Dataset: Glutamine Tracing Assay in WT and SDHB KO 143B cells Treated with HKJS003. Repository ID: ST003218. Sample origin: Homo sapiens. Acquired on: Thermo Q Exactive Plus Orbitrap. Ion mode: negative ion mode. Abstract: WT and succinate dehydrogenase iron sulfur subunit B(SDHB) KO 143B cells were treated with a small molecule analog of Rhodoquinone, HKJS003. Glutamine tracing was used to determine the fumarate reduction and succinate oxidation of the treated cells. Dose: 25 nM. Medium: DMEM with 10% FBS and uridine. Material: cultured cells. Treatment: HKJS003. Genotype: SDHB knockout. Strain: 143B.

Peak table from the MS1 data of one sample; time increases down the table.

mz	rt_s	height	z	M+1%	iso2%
255.100	541	1.3e5	-	-	-
159.030	541	1.3e5	-	-	-
155.035	541	1.3e5	-	-	-
182.048	541	1.3e5	-	-	-
174.078	541	1.3e5	-	-	-
185.046	541	1.3e5	-	-	-
213.078	541	1.3e5	-	-	-
230.104	541	1.2e5	-	-	-
162.078	541	1.2e5	-	-	-
237.089	541	1.2e5	-	-	-
199.073	541	1.2e5	-	-	-
215.093	541	1.2e5	-	-	-
229.084	541	1.1e5	-	-	-
143.035	541	1.1e5	-	-	-
230.068	541	1.1e5	-	-	-
226.073	541	1.1e5	-	-	-
176.082	541	1.1e5	-	-	-
272.054	541	1.1e5	1	6	-
229.012	541	1.1e5	-	-	-
239.105	541	1.1e5	-	-	-
203.057	541	1.0e5	-	-	-
232.084	541	1.0e5	-	-	-
176.057	541	1.0e5	-	-	-
242.105	541	9.9e4	-	-	-
227.105	541	9.5e4	-	-	-
240.089	541	9.4e4	-	-	-
188.093	541	9.3e4	-	-	-
218.068	541	9.0e4	-	-	-
165.040	541	8.5e4	-	-	-
244.084	541	8.0e4	-	-	-
101.018	541	7.9e4	-	-	-
269.116	541	7.8e4	-	-	-
252.100	541	7.8e4	-	-	-
223.073	541	7.6e4	-	-	-
224.094	541	7.6e4	-	-	-
217.073	541	7.3e4	-	-	-
267.100	541	7.2e4	-	-	-
123.030	541	7.2e4	-	-	-
227.068	541	7.2e4	-	-	-
117.045	541	7.2e4	-	-	-
153.030	541	6.9e4	-	-	-
266.116	541	6.9e4	-	-	-
264.100	541	6.8e4	-	-	-
253.084	541	6.6e4	-	-	-
282.111	541	6.5e4	-	-	-
165.019	541	6.3e4	-	-	-
258.100	541	6.2e4	-	-	-
257.079	541	5.8e4	-	-	-
222.078	541	5.7e4	-	-	-
189.041	541	5.6e4	-	-	-
221.067	541	5.6e4	-	-	-
238.073	541	5.5e4	-	-	-
270.111	541	5.4e4	-	-	-
256.084	541	5.4e4	-	-	-
309.079	541	5.2e4	-	-	-
239.069	541	5.1e4	-	-	-
141.066	541	4.7e4	-	-	-
231.088	541	4.7e4	-	-	-
238.084	541	4.6e4	-	-	-
265.084	541	4.5e4	-	-	-
233.078	541	7.1e4	-	-	-
247.094	541	6.0e4	-	-	-
175.024	542	3.0e5	-	-	-
259.023	542	1.8e5	-	-	-
195.033	542	1.3e5	-	-	-
972.207	542	5.6e4	-	-	-
95.060	542	4.5e4	-	-	-
427.021	542	7.3e4	-	-	-
190.017	544	1.4e5	-	-	-
429.013	544	1.1e5	-	-	-
428.016	544	1.0e5	-	-	-
393.095	544	9.7e4	-	-	-
74.992	544	5.8e4	-	-	-
576.161	544	5.2e4	-	-	-
789.142	545	2.1e5	1	35	-
811.123	545	1.0e5	-	-	-
141.091	545	7.7e4	-	-	-
127.075	545	7.4e4	-	-	-
155.107	545	5.9e4	-	-	-
151.042	546	2.9e5	-	-	-
107.052	546	1.7e5	-	-	-
103.021	546	1.1e5	-	-	-
85.998	546	9.2e4	-	-	-
83.013	546	7.4e4	-	-	-
99.044	546	6.7e4	-	-	-
155.070	546	4.8e4	-	-	-
80.010	546	4.7e4	-	-	-
120.028	548	1.6e5	-	-	-
612.080	548	1.0e5	-	-	-
154.050	548	9.9e4	-	-	-
606.155	548	9.2e4	-	-	-
232.010	548	8.7e4	-	-	-
282.039	548	8.2e4	-	-	-
817.111	548	5.3e4	-	-	-
172.957	548	5.2e4	-	-	-
421.065	548	4.8e4	-	-	-
206.163	548	4.7e4	-	-	-
323.029	548	2.4e5	-	-	-
131.083	549	3.2e5	-	-	-
192.017	549	1.7e5	-	-	-
132.041	549	1.0e5	-	-	-
99.008	549	1.0e5	-	-	-
155.035	549	9.9e4	-	-	-
107.037	549	8.5e4	-	-	-
76.003	549	8.1e4	-	-	-
147.055	549	6.6e4	-	-	-
190.062	549	5.2e4	-	-	-
75.035	549	4.7e4	-	-	-
123.037	549	4.5e4	-	-	-
314.042	550	1.7e5	-	-	-
494.047	550	1.6e5	1	16	-
632.070	550	7.8e4	-	-	-
606.567	550	6.0e4	-	-	-
384.985	550	5.7e4	-	-	-
156.056	551	1.5e5	-	-	-
94.003	551	1.4e5	-	-	-
563.069	551	1.3e5	-	-	-
176.046	551	1.1e5	-	-	-
174.066	551	1.1e5	-	-	-
322.045	551	9.7e4	-	-	-
158.925	551	8.9e4	-	-	-
755.075	551	8.1e4	-	-	-
176.057	551	7.6e4	-	-	-
203.057	551	7.2e4	-	-	-
137.046	551	6.4e4	-	-	-
185.046	551	6.1e4	-	-	-
112.998	551	5.7e4	-	-	-
96.044	551	5.2e4	-	-	-
613.084	551	5.0e4	-	-	-
272.957	551	4.9e4	-	-	-
111.044	551	4.7e4	-	-	-
613.141	551	1.2e5	-	-	-
605.596	551	7.5e4	1	31	-
644.031	551	6.7e4	-	-	-
377.034	551	5.2e4	-	-	-
684.052	552	2.2e5	1	37	-
629.059	552	1.4e5	-	-	-
496.186	552	8.2e4	-	-	-
776.073	552	8.0e4	-	-	-
218.068	552	5.0e4	-	-	-
200.173	552	4.9e4	-	-	-
614.137	552	2.9e5	1	36	10
607.117	552	1.2e5	-	-	-
605.979	552	8.3e4	-	-	-
169.993	554	8.6e4	-	-	-
357.000	554	8.0e4	-	-	-
180.077	554	5.9e4	-	-	-
706.001	554	5.8e4	-	-	-
155.070	554	5.5e4	-	-	-
710.048	554	5.1e4	-	-	-
185.111	554	4.8e4	-	-	-
118.004	554	4.7e4	-	-	-
509.198	554	2.2e5	1	26	-
467.151	554	1.6e5	1	22	-
258.039	555	2.5e5	-	-	-
203.068	555	1.2e5	-	-	-
273.038	555	9.2e4	-	-	-
104.024	555	6.7e4	-	-	-
508.988	555	5.7e4	-	-	-
248.957	555	5.4e4	-	-	-
182.996	556	2.0e5	-	-	-
380.945	556	1.0e5	-	-	-
132.041	556	6.9e4	-	-	-
144.110	556	5.6e4	-	-	-
99.044	556	5.1e4	-	-	-
628.555	557	5.0e4	-	-	-
246.968	558	2.3e5	-	-	-
94.992	558	8.0e4	-	-	-
346.894	558	5.6e4	-	-	-
318.023	558	5.1e4	-	-	-
399.010	558	3.3e5	1	7	-
320.029	558	2.4e5	-	-	-
269.916	558	6.2e4	-	-	-
228.957	558	5.8e4	-	-	-
650.038	558	4.7e4	-	-	-
249.956	559	1.0e5	-	-	-
328.938	559	9.2e4	-	-	-
259.064	559	8.0e4	-	-	-
324.946	559	7.5e4	-	-	-
315.013	559	7.3e4	-	-	-
150.023	559	6.3e4	-	-	-
482.089	559	5.6e4	-	-	-
476.075	560	8.7e4	1	31	-
481.092	560	7.3e4	-	-	-
286.132	560	6.0e4	-	-	-
152.034	561	1.5e5	-	-	-
195.033	561	1.1e5	-	-	-
171.040	561	8.1e4	-	-	-
450.140	561	6.1e4	-	-	-
88.003	561	5.8e4	-	-	-
113.060	561	5.1e4	-	-	-
130.050	561	4.7e4	-	-	-
310.091	561	4.5e4	-	-	-
445.124	561	1.7e5	1	18	-
232.953	561	6.2e4	-	-	-
349.993	561	6.2e4	-	-	-
287.129	561	5.0e4	-	-	-
239.017	562	1.6e5	-	-	-
134.894	562	6.9e4	-	-	-
138.979	562	5.8e4	-	-	-
